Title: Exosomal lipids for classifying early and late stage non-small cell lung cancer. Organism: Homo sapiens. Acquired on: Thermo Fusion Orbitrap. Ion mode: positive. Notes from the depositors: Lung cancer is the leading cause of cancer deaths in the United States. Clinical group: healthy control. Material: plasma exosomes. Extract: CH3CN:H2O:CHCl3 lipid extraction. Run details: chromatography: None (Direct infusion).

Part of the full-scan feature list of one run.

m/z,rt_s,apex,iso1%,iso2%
516.353,332,8.8e4,-,-
496.421,332,8.6e4,-,-
580.291,332,8.5e4,-,-
714.364,332,8.5e4,-,-
540.447,332,8.4e4,-,-
652.500,332,8.3e4,-,-
514.483,332,7.9e4,-,-
387.120,332,7.8e4,-,-
279.144,332,7.6e4,-,-
898.610,332,7.3e4,-,-
604.421,332,7.1e4,-,-
487.201,332,7.0e4,-,-
696.526,332,6.7e4,-,-
485.303,332,6.5e4,-,-
402.233,332,6.1e4,-,-
612.505,332,5.8e4,-,-
644.494,332,5.5e4,-,-
538.431,332,5.2e4,-,-
239.149,338,4.7e6,10,-
256.175,338,3.1e6,10,-
195.123,338,2.6e6,-,-
283.175,338,1.3e6,12,-
301.205,338,4.4e5,-,-
212.149,338,2.2e5,-,-
880.833,338,2.0e5,64,-
298.186,338,1.3e5,-,-
908.864,338,1.3e5,65,-
825.774,338,1.0e5,-,-
342.212,338,9.9e4,-,-
236.177,338,9.5e4,-,-
257.100,338,8.5e4,-,-
305.157,338,7.9e4,-,-
330.212,338,7.6e4,-,-
386.238,338,6.2e4,-,-
668.619,338,6.1e4,-,-
415.254,338,4.8e4,-,-
200.126,343,8.9e4,-,-
494.405,343,6.4e4,-,-
740.552,343,6.2e4,-,-
254.160,343,6.0e4,-,-
